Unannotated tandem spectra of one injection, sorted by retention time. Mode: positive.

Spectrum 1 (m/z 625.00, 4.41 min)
**>25%** 284.222 184.133 166.123
**5-25%** 620.399 569.314 449.310 435.220 421.240 363.069 341.157 308.223 285.226 279.117 208.112 202.144 190.159 185.136 184.074 167.123 148.112 138.128 131.085 122.097 121.101 120.081 105.070 93.070 91.054

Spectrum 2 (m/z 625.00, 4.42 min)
**>25%** 308.222 284.222 184.133 166.123
**5-25%** 620.398 449.309 435.219 421.240 363.069 342.990 341.157 285.226 208.112 202.144 190.159 185.136 184.074 148.113 138.128 131.086 122.097 121.101 120.081 115.054 105.070 93.070 91.054 81.070

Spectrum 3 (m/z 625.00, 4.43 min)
**>25%** 308.223 284.222 184.134 166.123
**5-25%** 479.247 451.250 449.310 435.220 421.241 342.989 273.168 227.061 208.112 202.144 191.071 190.160 185.136 184.073 138.128 131.085 122.097 121.101 120.081 115.054 105.070 104.108 93.070 91.054

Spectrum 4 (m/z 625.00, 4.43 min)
**>25%** 451.250 449.310 435.220 421.241 308.224 284.222 273.167 191.071 190.159 184.133 184.074 166.123 120.081 104.107 91.054
**5-25%** 584.320 465.269 450.312 342.990 306.208 227.060 208.111 202.144 172.081 131.086 122.097 115.055 105.070

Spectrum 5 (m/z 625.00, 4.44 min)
**>25%** 451.250 449.309 435.220 421.240 190.159 184.133 184.073 91.054
**5-25%** 465.266 450.313 436.222 308.222 306.207 290.248 284.222 273.167 243.088 198.067 191.071 172.084 166.122 133.101 131.085 128.062 120.081 115.054 105.070 104.107

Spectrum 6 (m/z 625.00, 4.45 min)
**>25%** 451.250 449.310 435.220 421.240 273.168 190.159 184.074 172.085 104.107 91.054
**5-25%** 479.246 465.267 450.313 436.221 308.258 306.207 290.248 279.118 243.088 198.066 191.071 166.085 128.063 120.081 115.054 112.113 105.070 86.097

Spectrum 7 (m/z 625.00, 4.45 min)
**>25%** 479.246 449.310 435.220 421.240 308.258 290.248 279.118 273.168 243.088 198.067 190.159 184.074 172.086 128.062 120.081 115.054 112.113 105.071 104.107 91.055
**5-25%** 451.249 450.313 450.212 347.204 341.158 311.146 191.072 119.086

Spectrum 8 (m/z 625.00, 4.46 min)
**>25%** 479.247 450.212 449.309 435.220 421.240 347.204 341.157 308.259 290.247 273.168 243.088 198.067 184.074 172.086 128.062 120.081 115.054 112.113 105.070 104.107 91.054
**5-25%** 440.243 422.240 279.123 201.048 161.061 86.097 77.039

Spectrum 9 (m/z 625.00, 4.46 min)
**>25%** 610.306 450.212 449.308 435.220 421.240 407.122 347.204 308.259 290.248 273.168 243.089 198.067 184.074 172.085 161.060 128.062 120.081 115.054 112.112 105.070 104.107 91.055 86.096
**5-25%** 432.203 422.241 311.186 171.081 119.086

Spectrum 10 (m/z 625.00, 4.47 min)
**>25%** 611.309 610.306 450.212 449.309 435.220 421.240 407.122 347.202 308.258 290.248 273.168 248.165 243.088 198.067 184.073 172.086 171.082 161.060 157.075 130.066 128.063 120.081 115.054 112.112 105.070 104.107 91.054 86.097

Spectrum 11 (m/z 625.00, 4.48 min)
**>25%** 611.308 610.307 450.213 449.309 435.220 421.241 290.248 273.168 248.165 184.074 128.062 120.081 115.054 91.054
**5-25%** 432.202 407.122 335.112 325.119 319.131 308.259 172.085 161.061 130.064 112.112 105.070 104.107 86.097 77.039

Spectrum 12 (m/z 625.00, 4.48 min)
**>25%** 613.338 611.309 610.306 449.309 435.220 421.241 319.130 273.168 184.074 91.054
**5-25%** 588.409 450.212 432.203 337.140 335.111 328.188 248.166 201.050 171.082 161.059 130.066 128.062 120.081 115.054 112.112 105.070 104.108 86.097

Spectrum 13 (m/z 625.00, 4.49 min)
**>25%** 613.340 611.309 610.306 588.410 449.309 435.221 421.241 319.128 273.168 184.073 91.054
**5-25%** 614.344 450.213 337.141 335.111 328.190 310.238 284.222 171.081 157.075 130.064 128.062 120.081 118.065 115.054 112.113 105.070 86.097

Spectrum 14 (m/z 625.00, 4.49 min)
**>25%** 614.344 613.341 610.307 421.241 273.168
**5-25%** 611.309 588.410 450.211 449.310 435.221 337.142 335.111 328.190 319.130 284.222 184.074 171.081 157.075 130.065 128.062 127.054 120.081 118.066 115.054 112.113 105.070 91.054 86.097

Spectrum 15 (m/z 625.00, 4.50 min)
**>25%** 614.344 613.340 610.306 273.168
**5-25%** 615.346 611.309 589.413 588.410 435.221 421.241 335.111 328.189 319.129 299.103 269.105 251.096 235.098 184.073 171.081 157.074 133.088 130.066 128.062 120.082 115.054 112.113 105.070 91.055

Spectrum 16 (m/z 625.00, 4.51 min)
**>25%** 614.343 613.340 610.306
**5-25%** 615.344 611.309 589.413 588.410 435.220 421.241 328.189 299.103 273.168 269.104 184.073 133.087 128.062 115.054 91.054
**<5%** 591.359 381.183 251.096 235.096 171.081 161.060 131.085 129.069 120.081 105.070

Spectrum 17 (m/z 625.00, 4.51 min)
**>25%** 614.344 613.340 610.306
**5-25%** 615.347 611.309 591.359 588.410 421.241 328.189 299.103 273.168 133.088 115.055 91.055
**<5%** 612.310 589.413 441.267 435.220 381.183 269.105 251.096 235.098 184.074 161.061 128.062 120.081 105.070 86.097

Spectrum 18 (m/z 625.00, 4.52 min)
**>25%** 614.344 613.341 610.306
**5-25%** 615.345 611.309 591.359 588.409 421.241 328.189 299.103 273.168 133.087 91.054
**<5%** 612.310 608.385 481.263 441.269 435.220 381.184 300.193 235.098 184.073 161.060 128.063 120.081 115.054 105.071 86.097

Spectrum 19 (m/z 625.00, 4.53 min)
**>25%** 614.344 613.341 610.306
**5-25%** 615.346 611.309 328.189 273.168 133.087
**<5%** 613.591 612.310 608.385 591.359 588.409 441.266 421.240 381.183 299.103 274.172 184.074 177.112 161.061 128.063 120.081 115.054 105.070 91.054 89.060 86.097

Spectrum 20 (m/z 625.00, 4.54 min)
**>25%** 614.344 613.341
**5-25%** 615.346 610.306 591.359 273.168 133.087
**<5%** 616.350 613.784 613.591 611.308 608.385 592.362 495.094 449.309 381.183 335.112 299.103 184.074 177.112 161.061 135.081 120.081 115.054 105.070 104.107 91.054 89.060

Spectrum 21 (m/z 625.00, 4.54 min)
**>25%** 614.344 613.341
**5-25%** 615.346 591.359 299.103 273.168 133.086
**<5%** 613.591 610.306 608.386 592.362 449.310 381.182 339.088 337.211 335.112 304.192 184.073 177.112 161.061 156.102 135.081 120.081 115.054 105.070 104.107 91.055 89.060

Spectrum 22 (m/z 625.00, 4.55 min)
**>25%** 614.344 613.341
**5-25%** 615.345 591.359 449.310 381.182 299.103 273.168 133.087
**<5%** 613.591 608.385 485.203 428.134 339.088 337.210 304.191 300.107 286.180 184.074 177.112 156.102 135.081 120.081 115.054 114.092 105.070 104.107 91.055

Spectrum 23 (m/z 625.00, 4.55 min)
**>25%** 614.344 613.340 299.103
**5-25%** 615.345 485.200 449.309 428.134 381.181 357.145 339.087 337.210 325.118 304.191 300.107 286.180 273.168 205.080 184.074 161.061 156.101 135.081 133.087 120.081 115.054 114.092 105.070 104.107 91.054

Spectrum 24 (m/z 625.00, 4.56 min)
**>25%** 614.343 613.340 449.309 428.135 381.182 339.087 337.210 304.191 299.103 286.180 273.168 205.080 184.073 135.081 120.081 114.092 91.054
**5-25%** 485.200 351.186 287.055 201.049 163.034 161.060 156.101 130.066 115.054 105.070 104.107

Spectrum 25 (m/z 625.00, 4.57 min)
**>25%** 613.340 485.201 449.310 428.135 381.183 337.210 304.191 299.103 287.055 286.180 273.168 205.080 184.073 135.081 120.081 115.055 114.092 91.054
**5-25%** 523.272 450.312 436.278 339.088 161.061 156.102 149.025 130.066 105.070 104.107

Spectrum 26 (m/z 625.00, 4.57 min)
**>25%** 449.309 337.209 304.192 286.180 273.168 184.074
**5-25%** 621.383 523.270 485.199 450.312 436.278 296.147 287.056 207.068 205.081 161.060 149.024 135.082 128.063 121.029 120.081 119.086 115.054 114.092 105.070 104.107 91.054 86.097

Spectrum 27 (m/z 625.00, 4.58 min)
**>25%** 449.310 273.168
**5-25%** 621.383 523.271 485.199 450.312 436.277 382.257 337.209 304.192 296.147 287.055 286.180 205.081 201.049 184.073 161.061 149.024 135.081 128.063 121.029 120.081 115.055 114.091 105.070 104.108 91.054 86.097

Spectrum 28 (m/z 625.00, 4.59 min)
**>25%** 449.310 121.029
**5-25%** 621.383 523.275 485.199 479.244 465.269 450.312 382.255 304.191 296.147 287.056 273.168 228.066 201.048 189.092 184.074 149.024 135.082 128.063 126.129 120.081 115.054 114.092 105.070 104.107 91.054 86.096

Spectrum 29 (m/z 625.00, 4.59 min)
**>25%** 621.382 485.199 465.266 449.309 296.148 273.168 228.067 184.073 121.028 120.081 91.054
**5-25%** 523.271 479.246 450.312 279.096 217.088 201.048 189.091 171.081 161.096 161.060 135.081 128.062 126.128 115.054 105.070 104.107 86.097

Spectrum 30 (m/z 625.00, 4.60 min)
**>25%** 621.382 485.200 479.245 465.267 449.310 340.295 189.091 184.074 121.029 91.054
**5-25%** 495.276 486.203 399.198 296.147 273.169 228.066 171.081 161.096 161.060 135.081 129.069 128.062 127.054 120.082 115.054 107.050 105.070 104.107

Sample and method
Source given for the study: cover crops
Sample: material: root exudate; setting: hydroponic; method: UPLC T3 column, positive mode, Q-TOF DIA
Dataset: CoverCrop RootExudates LCMS/MS DIA
Keywords: cover crops, root exudates
